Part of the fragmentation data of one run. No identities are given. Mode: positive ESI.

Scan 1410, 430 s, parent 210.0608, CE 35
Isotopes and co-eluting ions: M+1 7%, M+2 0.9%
{"peak_mz": [193.0622,192.1344,174.1612,191.1479,182.1424,164.1405,88.0564,194.1579,167.1019,150.1135,166.1830,194.9622,146.1372,174.9064,149.0747,168.9301,80.9337,162.0379,152.0901,116.0910,129.9244,200.9824], "RelativeIntensity": [999,788,215,194,160,158,145,108,95,95,83,82,81,77,69,65,57,53,51,49,45,42]}

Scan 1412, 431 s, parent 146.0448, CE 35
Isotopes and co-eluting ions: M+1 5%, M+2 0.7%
{"peak_mz": [118.0246,100.0035,73.9794,72.0454,126.9838,128.0584], "RelativeIntensity": [999,230,113,86,63,43]}

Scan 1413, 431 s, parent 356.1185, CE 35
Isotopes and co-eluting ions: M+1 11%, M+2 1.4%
{"peak_mz": [173.0429,190.9410,320.7148,302.8853,338.0112], "RelativeIntensity": [999,445,185,89,40]}

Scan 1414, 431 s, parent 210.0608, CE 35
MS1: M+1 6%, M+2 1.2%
{"peak_mz": [191.1431,193.0624,181.0624,173.1309,163.1508,197.1679,151.0617,189.8632,167.0912,109.0320,133.1179,165.1610,198.0016,123.1038,147.1579,169.1127,97.1061,127.1131,200.8232,200.0145,164.1148,153.0477], "RelativeIntensity": [999,538,152,128,123,113,104,100,97,95,84,69,69,63,61,54,53,51,47,46,46,44]}

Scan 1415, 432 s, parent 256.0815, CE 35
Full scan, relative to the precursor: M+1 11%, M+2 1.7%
{"peak_mz": [124.0623,123.1586,237.1500,219.2035], "RelativeIntensity": [999,208,93,41]}

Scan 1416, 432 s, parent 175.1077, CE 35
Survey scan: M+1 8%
{"peak_mz": [112.0613,129.0140,157.0509,158.0777,130.0401], "RelativeIntensity": [999,631,290,48,41]}

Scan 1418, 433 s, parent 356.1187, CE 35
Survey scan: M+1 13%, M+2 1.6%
{"peak_mz": [173.0687,190.9175,320.9021,302.6891,320.1570,338.3528], "RelativeIntensity": [999,409,191,86,69,48]}

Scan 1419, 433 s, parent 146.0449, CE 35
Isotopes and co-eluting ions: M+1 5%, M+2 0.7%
{"peak_mz": [118.0493,100.0202,126.9421,128.0172,73.9741,117.0650,72.1006,130.0815,129.0439,99.0375,85.0991], "RelativeIntensity": [999,248,213,130,127,113,89,69,68,64,50]}

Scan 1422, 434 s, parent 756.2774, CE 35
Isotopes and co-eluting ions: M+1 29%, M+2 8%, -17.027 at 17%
{"peak_mz": [738.0562,720.7812,456.0577,606.7375,588.6755,558.6623,738.9008,720.0785,456.9581,264.9293,396.7158,294.9637,410.9979,739.5861,583.9855,454.6573,593.9011,494.0779,399.2550,685.4219,728.7236,611.2751,341.0418,452.3129,285.1200,307.1182,609.8378,420.8865,578.1472,436.9114,595.2355,325.1739,669.6877], "RelativeIntensity": [999,664,535,473,420,380,372,366,285,220,212,158,146,134,122,108,108,107,94,92,74,73,73,65,65,61,60,52,51,49,49,47,42]}

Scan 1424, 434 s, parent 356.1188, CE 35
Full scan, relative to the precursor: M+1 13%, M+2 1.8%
{"peak_mz": [173.0380,190.9638,338.9731,338.1091,177.1072], "RelativeIntensity": [999,289,139,53,42]}

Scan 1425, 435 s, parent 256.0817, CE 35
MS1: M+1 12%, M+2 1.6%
{"peak_mz": [124.0086,237.1328], "RelativeIntensity": [999,57]}

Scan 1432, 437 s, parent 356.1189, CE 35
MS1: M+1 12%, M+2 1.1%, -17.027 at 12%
{"peak_mz": [173.0758,190.9246,320.8724,177.0949,302.6870,320.1095], "RelativeIntensity": [999,300,234,188,86,67]}

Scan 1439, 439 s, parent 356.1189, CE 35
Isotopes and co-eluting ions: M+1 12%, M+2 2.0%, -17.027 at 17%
{"peak_mz": [173.0946,320.7532,190.9300,177.0898], "RelativeIntensity": [999,307,294,215]}

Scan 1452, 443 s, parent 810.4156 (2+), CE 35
{"peak_mz": [736.3442,737.0294,802.0735,679.8646,680.4832,1164.4020,666.1100,1165.5316,787.9003,788.6083,1221.5229,1065.4414,723.0127,801.3843,1222.5731,722.3487,1066.5109,793.1089,994.3398,308.1594,793.9603,456.1783], "RelativeIntensity": [999,708,584,543,410,365,281,226,202,191,144,134,132,111,104,103,73,67,62,44,44,43]}

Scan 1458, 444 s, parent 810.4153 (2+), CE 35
{"peak_mz": [736.6944,801.8431,679.8289,680.4870,1164.4622,722.7298,788.0494,1165.4590,1065.4105,1221.5229,665.8314,666.4596,736.0925,802.5842,1222.5037,728.0135,1066.4473,994.3792], "RelativeIntensity": [999,383,285,274,232,151,126,118,94,87,81,80,69,65,55,54,51,48]}

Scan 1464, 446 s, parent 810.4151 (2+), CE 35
{"peak_mz": [736.5583,802.1092,679.8203,680.4846,1164.4373,788.0441,722.5855,1165.4989,1065.4396,737.4223,1221.5073,665.9035,793.1646,666.5197,994.4022,1222.5266,1066.4353], "RelativeIntensity": [999,468,333,293,221,197,146,124,101,100,98,88,71,61,55,49,44]}

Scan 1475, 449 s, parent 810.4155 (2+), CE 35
{"peak_mz": [736.3761,737.0839,680.6373,679.7578,1164.4333,722.6336,801.7763,1165.5197,787.9188,1065.4614,666.5175,788.5852,1221.5050,665.7824,738.0929,1222.5118,1166.5420,723.6226,793.6238,728.1530,1066.4484,994.4379,792.9431], "RelativeIntensity": [999,867,536,457,289,216,209,206,155,123,115,93,89,88,79,77,69,67,67,65,64,60,45]}

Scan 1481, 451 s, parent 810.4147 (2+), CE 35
{"peak_mz": [736.3775,737.1364,679.8193,680.5809,1164.4354,788.0210,722.6092,1165.5347,802.0057,666.6520,1065.5193,1221.4922,665.8044,793.1709,1222.5256,788.9673,994.4040,1166.5349,727.6736,681.4270,995.4774,1066.5155,801.3310,723.5515,793.8174], "RelativeIntensity": [999,767,447,396,264,206,200,174,165,147,133,131,97,92,85,72,68,68,60,53,51,49,49,44,42]}

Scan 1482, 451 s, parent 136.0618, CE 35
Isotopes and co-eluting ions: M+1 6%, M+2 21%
{"peak_mz": [118.0583,94.0727,95.0228,119.0259,107.0866,112.9708,104.0502,90.0786,97.0909,99.0272,101.1120,113.9779,122.8860,71.9656,79.0941,121.0691], "RelativeIntensity": [999,751,730,506,439,329,280,163,158,132,89,71,65,65,55,52]}

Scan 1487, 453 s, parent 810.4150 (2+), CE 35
{"peak_mz": [736.5845,680.1171,1164.4200,737.6544,1165.4722,801.7446,666.1553,722.6409,681.1610,788.5422,787.8633,1065.4692,1221.5500,793.6503,1222.5688], "RelativeIntensity": [999,483,186,154,135,132,129,116,107,99,98,73,73,54,43]}

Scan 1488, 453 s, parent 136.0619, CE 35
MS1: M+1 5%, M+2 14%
{"peak_mz": [118.0033,119.0149,93.0689,113.1386,88.1091,103.9856,91.1233,100.9866,121.8996,80.1011,109.0803,90.0521,99.0041], "RelativeIntensity": [999,427,338,286,248,191,184,132,116,87,64,63,61]}

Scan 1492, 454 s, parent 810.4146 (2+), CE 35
{"peak_mz": [736.6059,680.0087,1164.5033,801.8680,788.1569,722.7004,1165.5459,681.0314,737.4642,665.8981,1065.4185,793.2188,1221.4478,666.7861,1066.5283,738.0982], "RelativeIntensity": [999,487,188,184,164,162,117,117,108,99,79,72,66,62,53,47]}

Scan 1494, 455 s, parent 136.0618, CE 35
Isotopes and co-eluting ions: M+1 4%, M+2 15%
{"peak_mz": [118.0157,108.0474,107.0739,95.0371,113.0006,119.0609,89.9690,88.0025,99.0334,103.9541,122.1425,109.1445,126.0829,79.0484], "RelativeIntensity": [999,851,451,356,343,225,140,132,112,80,54,43,41,40]}

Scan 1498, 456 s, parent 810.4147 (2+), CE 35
{"peak_mz": [736.5508,680.0558,1164.4895,737.5062,666.1158,722.6433,787.9868,802.0831,1165.5182,681.0422,1221.4958,1065.3646,1066.4763,1222.5789,801.4224,788.9464,793.1236,994.4768,1166.4082,794.0849], "RelativeIntensity": [999,498,179,175,165,156,153,148,101,100,81,76,58,51,50,50,44,42,42,41]}

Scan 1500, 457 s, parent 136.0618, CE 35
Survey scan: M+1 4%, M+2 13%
{"peak_mz": [118.0200,108.0143,94.9436,112.8750,119.1369,121.8625,107.1092,93.9677,87.8875,114.0526,104.1448,127.0613,80.1083,92.8972,91.1038,81.1123,130.8316,98.9289,104.9684,58.0700], "RelativeIntensity": [999,938,819,739,706,674,660,518,312,307,234,197,191,151,95,72,51,48,46,41]}

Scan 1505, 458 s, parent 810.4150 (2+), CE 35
{"peak_mz": [736.3716,737.0669,680.0988,1164.4773,722.6476,666.0962,801.7230,1165.4790,788.5423,1065.4849,1221.5293,680.9181,787.7970,793.1037,1066.4781,738.0128,1222.5370,994.4667,794.0598,1166.5581,727.7076,667.0414,723.6193,681.5775], "RelativeIntensity": [999,893,823,300,208,207,203,195,145,138,134,132,123,99,84,79,78,67,64,64,58,56,46,44]}

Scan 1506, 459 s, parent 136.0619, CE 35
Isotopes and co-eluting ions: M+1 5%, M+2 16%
{"peak_mz": [118.0298,119.0693,108.0491,106.9907,93.1066,91.1135,90.1120,121.1451,113.8590,112.8452,106.1059,105.1253], "RelativeIntensity": [999,874,872,737,457,327,198,169,166,136,62,45]}

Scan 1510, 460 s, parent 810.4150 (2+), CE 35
{"peak_mz": [736.3704,737.0561,680.0455,1164.4296,801.8310,1165.4655,666.0407,681.0484,787.7459,788.6322,723.1476,1065.4219,793.1612,1221.5059,722.4084,1222.5369,737.9560,994.4053,1066.3993,1166.5645,794.1960,727.6258,667.0320], "RelativeIntensity": [999,919,864,258,253,181,179,144,139,138,130,116,114,110,102,87,78,66,63,63,60,49,44]}

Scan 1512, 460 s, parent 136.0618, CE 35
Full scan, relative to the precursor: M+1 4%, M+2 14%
{"peak_mz": [108.0840,117.9833,95.0849,119.0580,107.0184,92.9819,112.9869,79.0805,103.9464,80.8814,80.1133,127.0466,120.1179,87.9927], "RelativeIntensity": [999,976,359,344,327,179,174,156,146,91,54,53,50,48]}

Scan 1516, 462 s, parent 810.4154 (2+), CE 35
{"peak_mz": [737.0510,736.2798,680.5156,679.8110,1164.4448,801.7135,666.1071,788.6873,1165.5396,722.6307,787.7570,1065.4260,1221.4984,793.2618,737.9984,1166.5085,1066.4524,1222.4851,994.3750,727.7966,308.2421,802.5327,666.9163,723.5050], "RelativeIntensity": [999,964,522,502,352,256,222,199,181,179,159,133,119,95,83,75,73,71,59,54,52,48,48,46]}

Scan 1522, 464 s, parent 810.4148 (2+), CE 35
{"peak_mz": [736.3464,737.1072,680.2095,1164.4861,788.1296,666.0672,801.7196,722.6837,1165.5200,1221.6079,1065.4805,793.1430,994.3967,1222.5840,1066.4784,681.5103,727.6783,1166.4493,789.0456,794.0083,723.5805,667.0183,679.5037,308.2915,802.4335], "RelativeIntensity": [999,848,831,306,220,188,185,172,168,136,121,121,77,67,63,62,56,54,48,48,46,42,41,41,40]}

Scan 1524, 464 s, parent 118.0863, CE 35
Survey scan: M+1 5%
{"peak_mz": [72.0778], "RelativeIntensity": [999]}

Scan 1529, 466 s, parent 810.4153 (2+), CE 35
{"peak_mz": [736.5871,680.0359,1164.4822,737.5487,801.9070,722.5896,666.1266,681.0580,1165.5564,787.8191,788.4761,1065.3804,1221.5071,793.5840,1222.5444,1066.5112,994.4606,1166.5898], "RelativeIntensity": [999,482,204,200,124,122,110,110,103,88,87,76,74,56,47,47,43,42]}

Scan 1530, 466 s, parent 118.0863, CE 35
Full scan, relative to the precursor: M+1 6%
{"peak_mz": [72.0785], "RelativeIntensity": [999]}

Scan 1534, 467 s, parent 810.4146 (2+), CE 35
{"peak_mz": [737.1287,736.3424,680.0840,1164.4211,801.8409,666.0959,788.4416,1165.5222,681.0349,1065.4602,723.0886,1221.4104,722.3532,787.8101,1066.4012,793.1695,1222.4677,794.0265,667.0363,994.4531,1166.5304,727.7188], "RelativeIntensity": [999,977,818,301,226,211,202,201,172,140,131,120,120,106,83,81,80,68,59,58,56,54]}

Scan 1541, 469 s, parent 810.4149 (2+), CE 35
{"peak_mz": [736.3797,737.1216,679.8682,680.5388,1164.4563,665.9860,801.7526,1165.5605,788.5411,1065.4570,787.9075,722.4680,1221.4269,723.1689,793.0587,1222.5394,1066.4470,793.9754,1166.4911,994.4630,681.4517,727.5897,667.0946,728.5090], "RelativeIntensity": [999,921,495,377,278,230,210,175,150,136,126,125,120,117,101,91,81,77,68,55,54,53,48,44]}

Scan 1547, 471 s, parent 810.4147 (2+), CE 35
{"peak_mz": [736.3197,737.1544,680.4946,679.8361,1164.5753,801.8661,666.0933,787.9482,722.4280,1165.5955,723.1008,1221.4796,788.6177,1222.5789,1065.3850,793.6667,1066.4534,1166.5469,727.6957,667.0542,681.7005,994.3914,308.2283,792.8734,456.3005], "RelativeIntensity": [999,959,563,435,376,250,202,188,159,157,132,125,123,115,112,93,85,75,71,65,60,60,49,47,46]}

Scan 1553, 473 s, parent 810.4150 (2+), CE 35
{"peak_mz": [736.5912,680.0821,1164.4602,737.5433,801.8472,722.6414,666.0668,1165.4915,681.0702,788.5868,787.9097,1065.4557,1221.5063,1222.5239,793.4537,1066.5022,994.5200,667.0426], "RelativeIntensity": [999,545,210,198,162,146,131,123,118,95,92,85,75,56,50,43,42,41]}

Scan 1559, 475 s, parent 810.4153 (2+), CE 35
{"peak_mz": [737.1927,736.3081,680.0057,1164.4685,801.8018,722.6251,1165.5585,787.8743,788.5826,666.5599,680.9915,1065.4197,793.2523,1221.4884,665.7654,1222.5028,727.8350,1066.4255,1166.4827,994.4120,802.5190,793.8721,308.2838,995.3698], "RelativeIntensity": [999,735,711,305,240,204,190,156,148,127,123,100,100,97,95,93,76,74,68,64,49,44,43,41]}

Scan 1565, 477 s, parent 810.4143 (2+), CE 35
{"peak_mz": [736.5974,680.1010,737.5314,1164.4395,801.7819,666.0543,722.6075,1165.5184,681.1234,787.9045,1221.5215,788.5446,1065.4480,1222.5938,793.3975,794.0712,1066.4919,1166.5431,727.6804], "RelativeIntensity": [999,523,203,179,139,138,130,125,99,85,73,72,68,52,48,47,45,44,40]}

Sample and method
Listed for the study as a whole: Jatropha curcas, blank sample
Instrument: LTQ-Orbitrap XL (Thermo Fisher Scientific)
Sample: isolate: KDRI2022_SE15_JC0001; tissue: fruit; organism: Jatropha curcas
Data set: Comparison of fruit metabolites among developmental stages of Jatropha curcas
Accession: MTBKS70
